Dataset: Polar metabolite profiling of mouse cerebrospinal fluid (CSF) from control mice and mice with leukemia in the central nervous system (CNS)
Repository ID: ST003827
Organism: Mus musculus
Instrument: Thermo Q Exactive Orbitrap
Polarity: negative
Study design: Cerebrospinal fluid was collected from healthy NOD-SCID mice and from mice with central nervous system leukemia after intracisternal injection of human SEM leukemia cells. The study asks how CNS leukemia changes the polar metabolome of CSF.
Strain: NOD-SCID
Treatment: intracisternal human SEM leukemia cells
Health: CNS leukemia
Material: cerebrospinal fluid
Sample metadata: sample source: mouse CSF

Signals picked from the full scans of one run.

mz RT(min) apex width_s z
191.029 12.36 5.2e5 11 -
205.036 12.38 1.1e6 19 -
160.062 12.38 7.6e5 53 -
315.036 12.38 7.0e5 19 -
367.053 12.38 5.1e5 25 -
249.025 12.41 2.4e6 11 1
215.020 12.41 2.1e6 21 -
310.989 12.41 1.8e6 11 1
197.977 12.41 1.4e6 31 -
151.994 12.41 7.3e5 77 -
135.025 12.41 5.9e5 21 -
119.035 12.41 4.7e5 40 -
319.031 12.44 5.3e6 13 1
313.004 12.44 1.9e6 26 1
270.011 12.44 8.7e5 11 -
286.920 12.44 8.2e5 32 -
380.053 12.44 6.9e5 16 -
313.020 12.44 5.2e5 27 -
90.971 12.44 5.1e5 18 -
362.074 12.46 3.4e6 13 -
197.974 12.46 4.9e5 21 -
116.983 12.49 3.9e6 10 -
390.069 12.49 1.8e6 14 1
312.008 12.49 5.5e5 24 -
363.057 12.49 4.7e5 29 -
321.047 12.51 6.6e5 21 -
237.025 12.52 1.1e6 15 -
197.009 12.52 6.6e5 23 -
239.020 12.52 5.6e5 13 -
393.068 12.52 5.0e5 32 -
117.037 12.52 4.7e5 293 -
453.090 12.54 1.0e6 18 -
153.990 12.54 1.0e6 19 -
421.064 12.54 7.4e5 26 -
333.047 12.54 7.4e5 33 -
382.063 12.54 6.8e5 16 -
201.041 12.54 4.7e5 68 -
432.127 12.57 1.3e6 12 -
206.031 12.57 5.7e5 18 -
247.046 12.57 4.6e5 13 -
335.063 12.60 3.4e6 14 1
154.003 12.60 8.6e5 8 -
213.004 12.60 7.1e5 27 -
291.036 12.62 1.6e6 21 1
410.095 12.62 7.0e5 21 -
110.991 12.62 6.6e5 55 -
122.991 12.62 5.6e5 93 -
177.004 12.62 5.3e5 18 -
277.020 12.62 5.1e5 21 -
300.037 12.62 5.0e5 44 -
108.004 12.65 2.9e6 55 -
136.994 12.65 1.8e6 48 -
458.903 12.65 1.5e6 49 -
125.007 12.65 1.5e6 52 -
154.966 12.65 1.4e6 13 -
154.996 12.65 8.8e5 31 -
375.058 12.65 6.5e5 29 -
352.053 12.65 6.5e5 33 -
135.986 12.65 6.4e5 45 -
273.062 12.65 6.0e5 13 -
278.052 12.65 5.4e5 10 -
423.079 12.65 5.1e5 43 1
117.019 12.68 5.7e6 146 -
91.040 12.68 4.6e6 84 -
197.996 12.68 1.3e6 31 -
154.003 12.68 1.1e6 11 -
197.978 12.68 1.1e6 27 -
197.979 12.68 1.1e6 11 -
125.002 12.68 1.0e6 61 -
125.995 12.68 7.6e5 53 -
460.901 12.68 7.2e5 37 -
345.047 12.68 5.8e5 24 1
219.176 12.68 5.3e5 335 -
433.063 12.68 4.7e5 28 -
255.233 12.68 4.6e5 10 -
330.047 12.71 2.8e6 14 1
360.004 12.71 1.1e6 13 -
200.986 12.73 6.9e5 84 -
130.999 12.76 1.3e6 42 -
168.013 12.76 9.9e5 355 -
76.970 12.76 8.7e5 360 -
96.977 12.76 5.3e5 233 -
304.032 12.78 1.5e6 11 -
257.030 12.78 6.3e5 15 -
96.970 12.79 4.0e6 6 -
461.058 12.79 2.0e6 15 -
201.004 12.79 1.3e6 13 -
317.052 12.79 9.2e5 18 1
372.058 12.79 6.0e5 10 1
260.041 12.79 5.3e5 12 -
219.015 12.81 4.7e6 11 1
349.042 12.81 2.7e6 13 -
270.992 12.81 2.0e6 20 -
387.058 12.81 1.6e6 10 1
297.026 12.81 1.1e6 13 -
289.020 12.81 1.1e6 21 -
229.959 12.81 7.9e5 53 -
154.004 12.81 6.7e5 16 -
185.009 12.81 5.0e5 15 -
331.031 12.86 1.8e6 18 -
